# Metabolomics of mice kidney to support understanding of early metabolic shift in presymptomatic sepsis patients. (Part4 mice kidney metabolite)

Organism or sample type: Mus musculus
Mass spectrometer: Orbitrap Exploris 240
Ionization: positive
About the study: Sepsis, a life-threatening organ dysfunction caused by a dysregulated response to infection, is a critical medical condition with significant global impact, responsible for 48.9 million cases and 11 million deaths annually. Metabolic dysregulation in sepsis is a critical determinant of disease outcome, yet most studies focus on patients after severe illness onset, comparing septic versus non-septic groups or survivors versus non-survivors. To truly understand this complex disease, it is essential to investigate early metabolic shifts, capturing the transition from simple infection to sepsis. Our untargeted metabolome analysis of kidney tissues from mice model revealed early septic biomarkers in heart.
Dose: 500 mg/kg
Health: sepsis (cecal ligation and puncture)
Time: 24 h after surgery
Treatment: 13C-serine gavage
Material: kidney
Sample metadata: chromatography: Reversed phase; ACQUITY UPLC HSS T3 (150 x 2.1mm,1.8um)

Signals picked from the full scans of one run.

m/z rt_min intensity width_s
598.319 6.34 8.8e5 3
488.788 6.34 7.8e5 3
402.200 6.34 7.7e5 3
612.844 6.34 7.5e5 3
898.832 6.34 7.2e5 3
322.174 6.34 7.1e5 5
577.260 6.34 7.0e5 3
434.201 6.34 5.2e5 3
596.791 6.34 4.4e5 5
259.105 6.35 2.9e6 3
557.947 6.35 2.1e6 3
459.941 6.35 1.7e6 3
130.159 6.35 1.6e6 3
689.407 6.35 1.4e6 3
574.641 6.35 1.1e6 3
836.918 6.35 9.0e5 3
353.722 6.35 8.5e5 3
689.326 6.35 8.4e5 3
839.120 6.35 7.4e5 3
898.633 6.35 7.2e5 3
387.272 6.35 6.8e5 3
481.751 6.35 5.7e5 3
516.315 6.35 5.4e5 3
478.253 6.35 4.9e5 3
476.272 6.35 4.9e5 3
839.455 6.35 4.6e5 3
546.269 6.35 4.2e5 3
898.431 6.35 4.2e5 3
517.270 6.36 3.1e6 3
482.223 6.36 2.6e6 3
573.813 6.36 2.5e6 3
685.425 6.36 1.7e6 3
407.767 6.36 1.7e6 2
187.108 6.36 1.7e6 3
726.894 6.36 1.6e6 3
695.420 6.36 1.5e6 3
292.129 6.36 1.3e6 3
343.216 6.36 1.3e6 3
678.340 6.36 9.8e5 3
372.214 6.36 9.6e5 3
421.281 6.36 7.3e5 5
503.324 6.36 7.1e5 3
199.144 6.36 5.9e5 3
436.237 6.36 5.1e5 3
630.357 6.36 5.1e5 3
330.202 6.36 4.9e5 5
345.214 6.36 4.3e5 3
662.868 6.36 4.0e5 3
627.835 6.37 3.0e6 3
478.314 6.37 2.5e6 3
522.291 6.37 2.3e6 3
655.341 6.37 2.1e6 3
424.231 6.37 2.0e6 3
716.967 6.37 1.8e6 3
847.455 6.37 1.8e6 3
620.375 6.37 1.7e6 3
452.255 6.37 1.6e6 3
327.201 6.37 1.6e6 3
627.590 6.37 1.6e6 3
401.240 6.37 1.4e6 3
418.891 6.37 1.3e6 3
474.293 6.37 1.2e6 3
447.270 6.37 1.1e6 2
638.320 6.37 1.1e6 3
707.894 6.37 1.1e6 3
881.522 6.37 1.0e6 3
627.340 6.37 9.9e5 3
534.267 6.37 9.5e5 3
435.264 6.37 8.3e5 3
561.957 6.37 7.8e5 3
613.700 6.37 7.3e5 3
590.334 6.37 6.8e5 3
643.681 6.37 6.4e5 3
395.727 6.37 6.0e5 5
529.262 6.37 5.3e5 3
423.223 6.37 5.0e5 4
396.213 6.37 4.9e5 2
430.303 6.37 4.1e5 4
592.316 6.37 3.8e5 5
617.388 6.39 2.6e6 3
617.137 6.39 2.2e6 3
712.413 6.39 2.1e6 3
424.482 6.39 2.0e6 3
426.175 6.39 1.8e6 3
387.224 6.39 1.8e6 3
505.276 6.39 1.7e6 3
475.278 6.39 1.6e6 3
507.267 6.39 1.6e6 3
287.137 6.39 1.2e6 3
272.185 6.39 1.1e6 3
654.786 6.39 1.1e6 3
319.140 6.39 1.0e6 3
261.127 6.39 9.9e5 3
822.513 6.39 9.8e5 3
375.224 6.39 9.4e5 3
583.276 6.39 8.7e5 3
409.206 6.39 8.1e5 3
373.245 6.39 8.0e5 5
604.347 6.39 7.9e5 3
572.967 6.39 6.5e5 3
261.144 6.39 6.5e5 3
583.834 6.39 4.2e5 5
329.150 6.40 2.3e6 3
757.381 6.40 2.2e6 3
333.156 6.40 1.3e6 3
475.988 6.40 1.1e6 3
393.746 6.40 1.1e6 3
628.692 6.40 1.1e6 3
476.238 6.40 9.1e5 3
950.968 6.40 8.3e5 3
428.287 6.40 6.3e5 3
388.185 6.40 6.1e5 3
629.026 6.40 5.9e5 3
432.253 6.40 5.8e5 3
691.706 6.40 4.5e5 3
357.213 6.40 3.9e5 4
403.729 6.40 3.9e5 4
354.200 6.41 2.8e6 3
576.827 6.41 2.8e6 3
486.779 6.41 2.5e6 3
721.140 6.41 2.0e6 3
295.129 6.41 1.7e6 3
384.887 6.41 1.6e6 3
720.639 6.41 1.4e6 3
532.778 6.41 1.4e6 3
757.435 6.41 1.3e6 3
439.267 6.41 6.8e5 5
442.765 6.41 6.4e5 5
583.350 6.41 5.9e5 3
501.304 6.41 5.7e5 5
627.656 6.41 5.6e5 3
484.723 6.41 4.1e5 3
687.335 6.42 3.0e6 3
711.873 6.42 3.0e6 3
276.134 6.42 2.9e6 3
620.642 6.42 2.5e6 3
720.890 6.42 2.2e6 3
827.520 6.42 1.1e6 3
609.039 6.42 9.9e5 3
621.288 6.42 9.5e5 3
675.360 6.42 5.7e5 3
524.264 6.42 5.1e5 3
786.394 6.42 4.4e5 5
548.809 6.42 3.9e5 3
306.145 6.43 1.9e6 3
701.420 6.43 1.3e6 3
429.258 6.43 8.1e5 3
408.709 6.43 7.8e5 3
638.987 6.44 2.1e6 3
474.511 6.44 1.8e6 3
464.287 6.44 1.7e6 3
396.740 6.44 1.1e6 2
613.330 6.44 1.0e6 4
417.267 6.44 9.9e5 3
347.171 6.44 9.7e5 3
686.643 6.44 9.1e5 3
402.233 6.44 8.7e5 3
407.229 6.44 8.6e5 3
393.250 6.44 8.6e5 4
679.671 6.44 6.8e5 3
564.265 6.44 6.7e5 3
771.463 6.44 6.2e5 3
487.780 6.44 5.6e5 4
531.239 6.44 5.3e5 3
391.200 6.44 4.6e5 8
318.202 6.44 4.1e5 5
556.311 6.44 4.1e5 3
654.366 6.44 3.9e5 3
85.384 6.45 2.6e6 2
564.343 6.45 2.5e6 3
202.078 6.45 2.4e6 7
535.869 6.45 2.2e6 2
555.362 6.45 2.0e6 3
105.033 6.45 1.7e6 3
519.628 6.45 1.6e6 2
794.906 6.45 1.6e6 2
778.938 6.45 1.5e6 2
180.065 6.45 1.4e6 3
474.260 6.45 1.4e6 3
531.805 6.45 1.3e6 3
423.509 6.45 1.1e6 2
615.308 6.45 1.1e6 2
603.408 6.45 1.1e6 3
600.843 6.45 9.2e5 2
505.012 6.45 8.9e5 3
423.760 6.45 8.6e5 3
598.800 6.45 8.5e5 3
798.077 6.45 8.0e5 3
525.972 6.45 7.4e5 3
686.390 6.45 7.1e5 3
488.309 6.45 6.4e5 2
512.584 6.45 6.2e5 3
557.324 6.45 6.2e5 3
690.440 6.45 5.8e5 3
947.513 6.45 5.7e5 3
791.417 6.45 5.7e5 7
627.321 6.45 5.1e5 4
185.165 6.45 4.7e5 5
202.107 6.46 2.6e6 3
216.123 6.46 2.3e6 3
619.979 6.46 1.0e6 3
272.089 6.46 1.0e6 3
528.291 6.46 9.4e5 3
385.740 6.46 8.7e5 3
203.086 6.46 7.7e5 6
334.140 6.46 7.6e5 4
472.277 6.46 7.5e5 4
559.329 6.46 6.3e5 3
336.192 6.46 6.3e5 5
545.292 6.46 5.8e5 3
583.377 6.46 4.3e5 5
590.316 6.46 3.9e5 5
458.587 6.47 1.8e6 3
740.430 6.47 1.2e6 3
536.307 6.47 1.2e6 2
316.223 6.47 1.1e6 3
664.302 6.47 8.4e5 5
706.887 6.47 8.3e5 3
421.256 6.47 8.1e5 3
596.834 6.47 7.9e5 3
620.352 6.47 7.7e5 3
639.820 6.47 6.6e5 3
391.238 6.47 6.6e5 3
761.102 6.47 6.4e5 3
477.271 6.47 5.1e5 5
595.664 6.49 3.0e6 3
784.083 6.49 2.2e6 3
850.430 6.49 1.7e6 3
86.096 6.49 1.5e6 3
267.168 6.49 1.4e6 3
508.014 6.49 1.4e6 3
588.565 6.49 1.4e6 3
645.327 6.49 1.2e6 2
587.345 6.49 1.1e6 3
359.229 6.49 1.0e6 6
588.314 6.49 9.1e5 2
618.346 6.49 8.3e5 4
474.293 6.49 7.9e5 3
419.244 6.49 7.7e5 3
718.881 6.49 7.3e5 3
384.722 6.49 7.1e5 3
892.991 6.49 6.8e5 2
658.360 6.49 5.8e5 3
430.302 6.49 5.7e5 3
636.686 6.50 1.9e6 5
450.761 6.50 1.6e6 3
573.818 6.50 1.3e6 3
507.763 6.50 1.2e6 3
356.162 6.50 1.1e6 3
249.127 6.50 7.8e5 3
624.986 6.50 7.4e5 3
699.952 6.50 7.2e5 3
477.766 6.50 6.7e5 5
478.016 6.50 6.6e5 4
494.293 6.50 6.1e5 3
117.070 6.50 5.2e5 4
371.228 6.50 4.9e5 9
616.001 6.50 4.8e5 3
650.371 6.50 4.7e5 3
841.760 6.50 4.3e5 3
363.231 6.50 4.2e5 3
478.319 6.51 2.3e6 3
330.143 6.51 1.8e6 3
839.004 6.51 1.4e6 3
417.217 6.51 9.9e5 3
543.812 6.51 7.2e5 3
781.484 6.51 6.5e5 3
470.298 6.51 5.5e5 3
638.344 6.51 5.4e5 3
769.930 6.51 5.1e5 3
463.258 6.51 4.9e5 3
316.128 6.51 3.8e5 3
776.103 6.52 2.2e6 3
373.281 6.52 2.2e6 3
227.175 6.52 2.0e6 4
638.313 6.52 1.8e6 2
492.818 6.52 1.5e6 3
584.311 6.52 1.3e6 3
285.124 6.52 1.1e6 3
790.661 6.52 8.9e5 3
715.923 6.52 7.9e5 3
823.110 6.52 6.3e5 3
790.406 6.52 6.0e5 3
694.381 6.52 6.0e5 3
600.337 6.52 4.9e5 3
646.367 6.52 4.6e5 3
719.420 6.52 4.4e5 3
680.412 6.52 4.4e5 3
533.349 6.53 2.6e6 3
309.145 6.53 2.0e6 3
401.287 6.53 1.6e6 3
603.001 6.53 1.4e6 3
166.086 6.53 1.4e6 3
282.142 6.53 1.2e6 2
72.081 6.53 1.1e6 6
409.242 6.53 1.0e6 5
316.212 6.53 8.9e5 3
347.707 6.53 8.4e5 3
185.128 6.53 8.0e5 5
788.457 6.53 7.6e5 3
582.304 6.53 5.9e5 2
130.086 6.53 5.6e5 3
799.782 6.53 5.5e5 3
601.368 6.53 5.3e5 3
666.430 6.53 5.2e5 2
355.901 6.53 4.7e5 3
660.602 6.54 3.0e6 3
660.352 6.54 2.3e6 3
288.192 6.54 2.2e6 3
818.441 6.54 2.0e6 3
880.132 6.54 1.6e6 3
636.358 6.54 1.4e6 3
586.300 6.54 1.3e6 3
571.962 6.54 1.2e6 3
484.276 6.54 9.9e5 4
670.425 6.54 9.7e5 3
578.953 6.54 9.2e5 3
335.716 6.54 8.7e5 3
382.245 6.54 8.7e5 3
587.683 6.54 8.5e5 3
673.358 6.54 8.5e5 3
430.265 6.54 8.2e5 6
725.910 6.54 7.9e5 3
423.224 6.54 7.8e5 3
526.961 6.54 7.4e5 3
310.174 6.54 6.6e5 5
612.340 6.54 6.5e5 3
745.927 6.54 6.1e5 3
576.309 6.54 6.0e5 3
643.859 6.54 5.3e5 3
614.077 6.54 4.9e5 3
919.144 6.54 4.6e5 3
452.249 6.54 4.6e5 3
552.341 6.54 4.5e5 3
328.708 6.54 4.0e5 3
90.055 6.54 3.8e5 3
386.719 6.55 3.0e6 3
787.913 6.55 2.7e6 3
256.166 6.55 2.3e6 3
257.150 6.55 2.3e6 2
366.202 6.55 2.1e6 3
491.250 6.55 1.5e6 3
657.431 6.55 1.5e6 3
485.251 6.55 1.5e6 3
689.108 6.55 1.4e6 3
689.359 6.55 1.4e6 3
296.158 6.55 1.4e6 3
465.270 6.55 1.3e6 2
388.184 6.55 1.1e6 3
682.379 6.55 1.0e6 3
601.288 6.55 1.0e6 3
486.256 6.55 8.8e5 3
665.016 6.55 8.6e5 3
580.822 6.55 8.3e5 3
381.724 6.55 7.9e5 3
671.382 6.55 7.0e5 3
918.809 6.55 6.9e5 3
416.250 6.55 6.5e5 3
360.213 6.55 6.2e5 3
647.353 6.55 6.2e5 3
682.130 6.55 5.9e5 3
666.061 6.55 5.6e5 3
451.219 6.55 5.2e5 7
449.240 6.55 4.7e5 9
909.505 6.55 4.3e5 3
575.808 6.55 4.0e5 5
679.415 6.55 3.9e5 5
580.293 6.56 3.0e6 3
522.290 6.56 2.9e6 3
485.327 6.56 2.0e6 3
554.539 6.56 1.5e6 3
494.281 6.56 1.4e6 2
345.213 6.56 1.4e6 5
320.161 6.56 1.4e6 2
613.310 6.56 1.4e6 3
554.289 6.56 1.2e6 3
307.158 6.56 1.1e6 3
464.613 6.56 9.4e5 3
503.325 6.56 7.5e5 3
700.901 6.56 6.8e5 3
506.334 6.56 6.7e5 6
869.936 6.56 6.3e5 2
427.255 6.56 5.8e5 5
690.385 6.56 5.8e5 4
369.153 6.57 2.7e6 3
782.931 6.57 1.6e6 3
364.227 6.57 1.5e6 3
253.152 6.57 1.4e6 3
575.778 6.57 1.1e6 3
478.272 6.57 1.0e6 3
516.972 6.57 9.1e5 3
446.260 6.57 7.6e5 5
590.294 6.57 7.1e5 3
809.955 6.57 5.9e5 3
575.323 6.57 5.0e5 5
326.148 6.57 4.6e5 3
487.219 6.58 2.0e6 3
509.201 6.58 2.0e6 2
578.359 6.58 1.8e6 3
540.260 6.58 1.7e6 3
